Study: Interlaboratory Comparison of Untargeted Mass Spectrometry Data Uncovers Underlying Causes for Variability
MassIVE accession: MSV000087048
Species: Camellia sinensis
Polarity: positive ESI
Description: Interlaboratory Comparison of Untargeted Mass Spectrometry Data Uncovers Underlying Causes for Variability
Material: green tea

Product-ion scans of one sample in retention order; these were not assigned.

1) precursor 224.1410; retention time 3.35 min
58.065	27
77.040	27
79.056	53
93.071	285
97.970	189
101.949	124
119.048	32
121.065	245
122.070	33
138.970	26
141.959	66
142.980	34
165.055	999
166.058	93

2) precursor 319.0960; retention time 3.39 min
119.049	40
123.044	128
147.045	174
148.048	33
153.022	25
163.043	29
165.018	35
165.056	124
166.057	23
167.034	999
168.036	76
179.031	71
197.045	70
319.100	40

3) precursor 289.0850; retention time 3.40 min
96.039	48
111.008	64
123.048	66
139.040	999
140.042	157
147.046	53
151.040	103
153.019	84
163.040	175
165.055	69
179.071	63
205.050	126
206.965	61
271.061	47

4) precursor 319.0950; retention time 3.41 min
131.048	97
139.037	92
147.044	359
148.052	93
153.019	95
163.040	216
165.053	156
166.058	75
167.035	999
168.041	90
177.055	118
197.044	133
231.110	98
233.012	82

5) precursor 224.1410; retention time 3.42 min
58.066	50
60.081	46
79.054	89
93.070	359
97.969	193
101.950	177
119.051	56
121.066	271
122.067	35
138.973	38
141.959	90
142.977	48
165.055	999
166.060	118

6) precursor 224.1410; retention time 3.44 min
79.054	59
91.053	27
93.071	285
94.073	28
97.969	162
101.951	138
119.050	37
121.065	283
122.068	29
137.966	41
141.959	83
165.055	999
166.058	100
182.965	28

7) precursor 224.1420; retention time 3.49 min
58.066	42
60.080	32
79.055	59
91.053	68
93.069	370
94.075	37
97.970	155
101.951	179
119.047	56
121.065	401
122.068	39
141.959	88
165.055	999
166.057	136

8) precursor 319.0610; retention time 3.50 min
139.042	151
147.046	239
153.019	149
163.040	999
177.057	158
200.985	286
213.004	96
218.997	177
233.016	131
256.301	92
261.080	245
263.975	107
273.045	95
281.038	100

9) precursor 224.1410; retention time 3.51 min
58.065	27
79.055	93
91.055	33
93.071	337
97.969	150
101.950	118
119.051	35
121.067	292
122.069	39
138.971	43
141.959	91
165.055	999
165.082	29
166.060	98

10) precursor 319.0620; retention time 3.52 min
135.045	74
139.043	122
151.037	87
153.015	100
163.039	999
195.126	72
200.987	377
218.999	171
220.035	120
257.045	147
263.062	83
273.046	83
275.047	139
291.058	78

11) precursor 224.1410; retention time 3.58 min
58.065	58
79.054	114
91.054	45
93.070	376
97.969	155
101.950	145
119.048	54
121.065	264
137.965	46
141.958	35
142.977	36
165.056	999
166.059	97
182.961	55

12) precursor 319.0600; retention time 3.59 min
62.005	107
123.044	232
123.148	85
139.041	77
147.046	234
151.040	81
153.020	166
165.017	82
165.052	311
167.035	999
168.038	150
168.960	88
186.009	103
221.016	80

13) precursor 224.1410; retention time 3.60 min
58.065	50
79.054	90
91.054	30
93.070	232
97.968	125
101.950	132
119.051	26
121.065	251
122.070	38
141.959	53
165.055	999
166.058	92
167.073	26
182.954	29

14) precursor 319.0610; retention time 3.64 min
147.044	524
153.022	999
153.057	467
163.046	781
166.084	458
167.038	538
168.032	369
183.049	496
206.995	524
218.903	407
264.040	383
267.975	482
274.783	463
301.067	353

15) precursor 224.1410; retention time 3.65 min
60.080	30
79.055	116
91.056	34
93.070	366
97.969	174
101.950	144
113.963	27
119.049	47
121.064	352
122.070	36
141.936	60
141.957	68
165.056	999
166.058	67

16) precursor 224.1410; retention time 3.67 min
58.065	43
79.054	76
93.070	226
97.970	118
101.950	152
119.050	48
121.066	256
122.068	57
137.963	36
138.971	41
141.959	75
142.977	34
165.055	999
166.058	117

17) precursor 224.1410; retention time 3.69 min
58.065	39
79.055	61
91.057	48
93.070	263
97.969	127
101.950	165
119.050	49
121.065	331
122.064	32
141.938	45
141.961	70
142.980	40
165.055	999
166.056	132

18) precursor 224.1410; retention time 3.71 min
60.080	41
79.055	71
93.070	290
94.073	25
97.969	83
101.950	148
119.049	53
121.065	259
137.965	33
141.934	29
141.959	59
142.982	23
165.055	999
166.059	94

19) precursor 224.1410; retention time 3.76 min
79.055	83
93.070	309
94.073	41
97.968	101
101.950	161
119.049	33
121.065	222
122.070	36
138.974	25
141.960	57
142.977	42
165.055	999
166.059	81
182.957	40

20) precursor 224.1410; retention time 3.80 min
60.080	28
79.056	66
93.070	273
94.074	29
97.969	143
101.950	160
119.049	62
121.064	251
137.966	45
141.960	54
142.976	36
165.055	999
166.059	86
182.962	28

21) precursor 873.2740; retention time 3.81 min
85.029	55
129.055	90
147.044	748
147.066	51
148.047	77
165.055	49
279.085	117
287.055	728
288.058	138
291.086	143
309.097	999
310.101	163
441.137	95
455.153	52

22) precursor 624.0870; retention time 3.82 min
287.054	64
292.012	40
304.010	999
305.012	184
306.007	117
316.010	230
317.013	48
318.007	22
436.035	58
437.032	21
454.041	324
455.044	85
456.039	32
472.058	29

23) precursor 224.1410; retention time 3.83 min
60.082	48
79.054	76
93.070	378
97.970	130
101.951	128
119.048	51
121.066	253
122.066	35
137.967	37
141.938	29
141.959	80
142.976	37
165.055	999
166.057	143

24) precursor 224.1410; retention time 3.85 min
58.065	41
79.055	61
93.070	338
94.074	47
97.969	134
101.951	176
119.051	41
121.066	303
122.070	40
141.936	37
141.958	80
165.055	999
166.058	128
182.965	39

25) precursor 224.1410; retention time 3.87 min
58.065	31
79.055	59
91.054	31
93.071	311
97.969	94
101.950	191
119.050	57
121.065	288
138.974	40
141.959	89
142.972	26
165.055	999
166.060	95
182.961	33

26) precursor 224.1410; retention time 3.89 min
58.066	36
79.054	70
93.071	290
97.969	118
98.969	27
101.951	159
113.964	31
119.049	33
121.064	263
137.966	24
141.959	138
165.055	999
166.058	86
182.963	24

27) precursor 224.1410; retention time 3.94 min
58.064	26
60.081	42
79.055	55
93.070	295
97.969	189
101.951	187
113.965	32
119.049	43
121.065	259
122.069	35
141.960	100
142.979	59
165.055	999
166.060	82

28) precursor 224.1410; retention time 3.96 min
58.065	54
79.055	89
93.071	308
97.970	124
101.951	176
119.050	45
121.065	243
137.967	32
141.936	39
141.959	55
142.978	31
165.055	999
166.057	92
182.964	35

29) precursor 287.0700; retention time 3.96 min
123.044	226
139.040	999
151.031	103
153.021	236
163.039	560
164.037	132
165.913	79
187.113	83
191.035	126
205.042	81
205.054	84
249.049	350
269.093	195
269.106	96

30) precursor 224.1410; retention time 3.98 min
79.056	76
91.056	26
93.071	364
97.969	113
101.950	173
119.050	54
121.065	317
137.961	44
138.975	26
141.934	26
141.957	66
165.055	999
166.059	59
182.962	38

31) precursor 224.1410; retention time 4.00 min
58.063	37
79.055	58
93.070	332
97.970	170
101.950	253
119.048	35
121.066	331
122.067	43
137.967	47
141.957	83
142.975	44
165.055	999
166.059	115
182.961	45

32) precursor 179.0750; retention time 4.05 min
95.973	135
96.959	68
97.969	999
97.992	132
98.961	599
98.984	84
100.931	123
100.956	182
113.964	66
136.019	71
137.964	97
141.958	448
164.040	389
165.041	63

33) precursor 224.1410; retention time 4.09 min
60.080	31
79.054	59
93.070	282
94.072	26
97.969	80
101.951	136
119.049	34
121.065	289
137.967	30
138.968	23
141.961	41
165.055	999
166.059	104
182.962	30

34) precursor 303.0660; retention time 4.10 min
136.022	103
137.025	849
139.039	411
166.985	200
166.997	106
207.991	295
219.988	196
225.079	87
258.005	89
261.999	999
263.001	153
263.990	98
271.026	154
276.017	390

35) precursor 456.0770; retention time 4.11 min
123.044	31
139.040	45
304.010	999
305.012	187
306.006	96
316.009	325
317.012	48
318.010	49
438.045	34

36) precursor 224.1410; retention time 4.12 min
58.065	31
79.056	62
93.070	320
97.971	60
101.951	104
119.052	32
121.065	298
122.067	31
138.968	34
141.958	42
142.975	27
165.055	999
166.056	82
182.960	36

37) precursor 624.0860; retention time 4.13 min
136.022	100
167.993	177
287.055	193
304.010	111
319.026	113
334.020	675
335.024	143
336.016	109
454.041	999
455.041	212
456.041	144
472.052	147
486.030	728
487.034	184

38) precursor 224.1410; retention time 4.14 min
58.065	29
60.080	40
79.054	70
93.070	365
97.968	61
101.949	134
119.047	41
121.065	282
137.965	37
138.968	35
141.958	72
165.056	999
166.059	76
182.963	52

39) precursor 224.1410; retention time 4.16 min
58.065	31
79.054	78
93.070	312
97.968	73
101.950	217
119.050	43
121.065	284
122.065	33
137.967	55
139.045	34
141.960	32
155.029	50
165.055	999
166.059	97

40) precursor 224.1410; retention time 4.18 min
58.064	42
79.053	51
93.071	273
97.969	59
101.951	180
113.963	23
119.049	28
121.066	227
122.069	28
138.972	30
165.055	999
166.057	58
166.068	47
182.961	34

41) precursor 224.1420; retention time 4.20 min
79.054	57
93.070	362
97.972	39
101.950	170
119.050	37
121.065	324
122.069	30
137.963	47
138.967	45
141.933	26
141.960	36
142.977	37
165.055	999
166.058	74

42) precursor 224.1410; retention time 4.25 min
60.080	30
79.056	64
91.054	39
93.070	314
94.073	27
97.969	79
101.951	202
119.050	72
121.065	305
141.939	26
141.958	39
142.974	31
165.055	999
166.059	88

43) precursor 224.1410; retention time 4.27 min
60.080	32
79.055	112
91.052	30
93.071	336
94.073	40
97.969	75
101.950	130
119.049	34
121.066	290
137.965	35
165.055	999
166.060	142
167.066	29
182.963	36

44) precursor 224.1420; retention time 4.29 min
58.066	37
60.080	26
79.054	120
91.054	38
93.070	239
97.971	35
101.951	174
119.051	37
121.065	278
122.067	34
138.977	26
141.960	39
165.055	999
166.058	99

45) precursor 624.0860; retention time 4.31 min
139.039	85
287.055	94
304.011	249
305.014	51
316.010	742
317.013	151
318.008	89
421.060	33
436.033	58
454.042	999
455.045	253
456.041	133
457.041	30
472.051	71

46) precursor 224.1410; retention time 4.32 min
60.081	67
79.055	79
93.070	306
97.970	91
101.951	193
119.049	46
121.065	307
138.972	37
141.940	35
141.955	37
142.977	54
165.055	999
166.061	114
182.959	36

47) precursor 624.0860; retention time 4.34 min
139.039	118
287.054	63
304.008	228
305.015	36
316.009	727
317.014	144
318.006	66
436.030	64
438.002	30
454.043	999
455.044	253
456.042	121
457.041	33
472.049	78

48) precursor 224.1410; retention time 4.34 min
58.065	37
79.054	98
91.055	34
93.071	318
94.076	39
97.968	47
101.950	163
119.049	44
121.064	259
137.965	23
141.960	38
165.055	999
166.058	63
182.961	25

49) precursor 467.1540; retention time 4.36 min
131.050	741
132.053	66
163.039	999
164.043	117
287.089	150
288.096	31
317.103	36
319.080	487
320.085	84

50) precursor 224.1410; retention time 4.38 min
58.065	38
79.055	66
91.054	31
93.070	378
97.969	123
101.950	260
119.049	33
121.065	291
137.961	28
141.958	66
142.975	44
165.055	999
166.060	63
182.962	38

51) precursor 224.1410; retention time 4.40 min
60.080	23
79.054	34
91.056	22
93.070	304
94.075	39
97.969	95
101.951	191
119.049	38
121.065	277
122.068	38
137.968	25
141.959	65
165.056	999
166.058	120

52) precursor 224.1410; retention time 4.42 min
58.065	27
79.054	92
91.053	31
93.070	446
97.969	102
101.950	206
119.050	45
121.065	316
141.933	28
141.950	28
141.961	35
165.055	999
166.060	88
182.962	43

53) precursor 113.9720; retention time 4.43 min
58.065	999
77.037	416
77.045	517
90.046	137
96.080	320

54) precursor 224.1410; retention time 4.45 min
60.080	43
77.038	25
79.054	96
93.070	363
94.074	28
97.969	103
101.950	190
121.066	266
122.068	25
141.934	40
141.956	28
165.055	999
166.058	99
182.961	27

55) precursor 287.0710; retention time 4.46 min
139.039	999
147.979	144
151.039	229
166.912	113
204.978	131
208.934	140
209.112	152
227.060	123
245.047	126
247.034	185
247.907	110
249.045	440
249.877	123
271.054	119

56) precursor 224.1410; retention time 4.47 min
58.067	28
60.083	30
79.055	71
91.055	29
93.070	253
94.073	29
97.970	57
101.950	183
121.067	267
122.069	24
141.960	66
154.052	85
165.056	999
166.058	87

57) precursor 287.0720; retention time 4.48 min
95.048	94
123.047	198
139.038	999
151.035	94
163.040	153
165.093	90
207.069	127
213.138	111
216.159	89
220.906	106
247.063	96
249.045	300
261.138	84
281.957	124

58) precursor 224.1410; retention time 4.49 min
79.055	106
93.071	409
97.969	87
101.950	206
119.048	47
121.066	358
122.067	48
137.964	50
138.975	48
141.936	44
141.960	64
142.977	56
165.056	999
166.060	94

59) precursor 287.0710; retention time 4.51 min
50.036	136
81.070	142
121.032	131
123.042	127
139.039	999
140.044	137
163.036	195
205.052	143
207.066	134
213.061	122
231.843	117
242.156	130
249.036	171
249.048	393

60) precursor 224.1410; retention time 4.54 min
58.066	29
79.054	73
93.070	292
97.969	110
101.951	211
119.050	46
121.066	229
122.069	35
137.964	36
139.992	25
141.960	60
142.979	25
165.055	999
166.059	85

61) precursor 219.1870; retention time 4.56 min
119.049	76
133.102	49
136.931	237
161.132	48
178.123	72
203.143	999
204.145	181

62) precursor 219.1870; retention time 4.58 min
119.049	51
121.101	55
136.932	285
163.040	63
178.123	108
203.144	999
204.146	72

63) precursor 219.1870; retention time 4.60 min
91.054	84
118.920	130
119.050	450
119.081	53
135.046	63
135.114	54
136.931	999
142.066	53
154.941	58
161.133	59
163.034	54
178.123	397
203.144	890
204.146	140

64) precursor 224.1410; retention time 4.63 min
58.065	50
79.054	84
93.070	324
94.072	29
97.970	97
101.950	201
119.051	45
121.065	267
137.965	41
138.973	38
141.958	51
142.977	38
165.055	999
166.059	171

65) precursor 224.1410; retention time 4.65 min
79.054	83
91.053	42
93.070	348
94.075	31
97.970	121
101.950	212
119.050	40
121.066	333
122.068	33
138.970	33
141.958	60
165.055	999
166.057	109
182.965	37

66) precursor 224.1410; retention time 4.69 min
58.066	43
79.054	94
91.056	34
93.070	382
97.970	74
101.950	235
119.049	35
121.065	301
137.963	38
141.959	61
142.977	40
165.055	999
166.060	95
180.172	42

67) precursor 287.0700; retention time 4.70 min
112.118	92
132.971	91
139.039	999
190.068	110
197.064	90
226.216	111
245.079	108
249.042	114
249.873	136
250.055	106
259.057	96
259.099	116
273.077	133
276.807	91

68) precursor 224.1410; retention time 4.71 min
58.065	28
60.079	38
79.054	51
93.070	361
94.072	29
97.969	79
101.951	149
119.048	31
121.065	258
138.973	26
141.958	47
142.976	30
165.055	999
166.059	90

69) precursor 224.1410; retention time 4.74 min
58.064	46
79.055	81
91.055	45
93.070	238
97.969	84
101.950	230
119.049	46
121.065	258
137.964	30
138.969	30
141.961	37
142.975	51
165.055	999
166.059	60

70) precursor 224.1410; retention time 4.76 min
79.054	62
91.056	23
93.070	348
94.075	21
97.968	66
101.950	166
119.049	64
121.065	262
137.968	28
138.971	22
142.974	36
165.055	999
166.058	107
182.964	26

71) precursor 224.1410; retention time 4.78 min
58.064	20
79.054	40
93.070	227
97.969	75
101.950	130
119.051	22
121.064	231
122.068	23
141.936	28
141.958	45
142.976	42
165.055	999
166.059	113
182.962	39

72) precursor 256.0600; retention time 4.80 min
136.932	30
165.978	44
167.994	22
194.010	999
195.012	130
196.005	105

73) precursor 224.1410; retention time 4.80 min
60.081	25
79.054	42
91.055	37
93.070	287
94.073	30
97.969	86
101.951	262
119.049	43
121.065	284
122.068	39
141.960	48
165.055	999
166.058	102
182.963	41

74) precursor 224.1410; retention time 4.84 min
58.065	29
60.079	27
79.054	60
91.052	29
91.060	34
93.070	435
97.969	65
101.950	226
119.051	48
121.066	316
141.936	28
141.959	29
165.056	999
166.058	152

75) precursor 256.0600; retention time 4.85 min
118.922	40
121.065	42
136.931	928
154.941	57
165.979	48
167.988	27
177.953	28
177.965	55
194.010	999
195.012	137
196.005	98
200.101	61
200.116	78
228.103	116

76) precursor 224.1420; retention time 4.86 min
77.038	23
79.054	82
91.056	20
93.070	357
97.968	64
101.951	185
119.052	45
121.066	321
122.066	27
137.965	27
141.961	36
142.978	24
165.056	999
166.056	92

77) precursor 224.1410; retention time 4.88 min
58.064	35
60.082	33
79.055	67
93.071	397
97.970	41
101.950	242
119.048	66
121.065	307
137.964	30
141.960	27
142.974	40
165.055	999
166.060	150
182.959	26

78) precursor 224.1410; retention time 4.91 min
58.065	42
60.082	30
79.054	72
91.055	40
93.070	270
97.968	60
101.950	259
119.050	62
121.065	276
165.055	999
166.058	85

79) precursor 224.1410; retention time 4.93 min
58.065	40
60.081	48
79.055	70
93.070	264
97.969	85
101.950	194
119.051	48
121.065	302
137.968	25
138.969	24
142.975	28
165.056	999
166.058	105
182.962	29

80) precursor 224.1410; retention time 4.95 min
58.066	64
60.081	38
79.055	95
93.070	390
94.073	31
97.970	50
101.950	227
119.048	31
121.065	293
137.962	43
141.961	42
142.977	42
165.055	999
166.057	81

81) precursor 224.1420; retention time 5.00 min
60.084	38
79.054	91
91.054	41
93.070	339
94.075	34
97.969	38
101.951	184
119.049	53
121.065	334
141.958	41
142.975	40
165.055	999
166.058	76
182.959	44

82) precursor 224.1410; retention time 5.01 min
58.065	41
60.082	30
79.055	88
91.056	43
93.071	382
97.968	46
101.950	221
119.052	50
121.066	233
122.068	26
137.966	22
141.960	32
165.056	999
166.059	118

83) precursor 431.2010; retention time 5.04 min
249.073	337
259.031	298
269.074	441
287.053	523
300.213	281
304.085	370
313.067	292
319.184	409
322.088	287
389.076	403
390.096	359
393.074	999
414.290	322
431.197	277

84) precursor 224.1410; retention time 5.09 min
58.064	36
79.055	98
93.071	346
94.073	29
97.969	48
101.950	185
119.051	35
121.065	294
141.957	21
149.023	21
165.055	999
166.057	123
182.962	28

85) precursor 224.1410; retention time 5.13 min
58.066	34
79.055	69
91.054	45
93.070	406
94.073	32
97.970	61
101.951	277
119.051	78
121.065	289
138.973	37
141.960	27
142.978	92
165.055	999
166.059	116

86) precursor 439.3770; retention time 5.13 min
95.087	85
109.101	98
139.041	240
153.021	100
189.165	164
191.179	999
203.180	899
204.184	179
205.189	221
217.194	147
231.176	88
247.171	145
249.174	125
249.186	307

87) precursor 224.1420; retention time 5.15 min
58.067	35
60.081	47
79.054	136
93.071	308
97.968	55
101.950	129
119.050	67
121.065	398
137.968	26
138.970	26
142.975	34
165.055	999
166.056	132
182.959	28

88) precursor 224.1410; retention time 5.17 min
60.079	34
79.055	84
93.070	316
94.073	23
97.968	29
101.950	218
121.066	282
137.964	34
138.973	40
142.979	22
165.055	999
166.058	121
167.060	21
182.960	35

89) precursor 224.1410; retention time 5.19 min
58.065	28
60.081	36
79.055	82
91.057	30
93.070	213
97.969	49
101.951	174
121.066	261
137.966	44
141.959	30
142.977	58
165.055	999
166.058	83
182.960	35

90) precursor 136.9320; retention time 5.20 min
57.936	45
64.030	41
68.996	35
80.972	141
83.060	42
91.055	47
96.968	29
97.040	56
97.992	33
98.961	911
98.985	999
110.075	32
121.029	93
122.036	62

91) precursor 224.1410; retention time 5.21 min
58.065	29
60.080	34
79.055	75
91.056	46
93.070	248
94.072	35
97.968	33
101.950	223
119.051	44
121.065	301
122.069	28
147.048	27
165.056	999
166.057	94
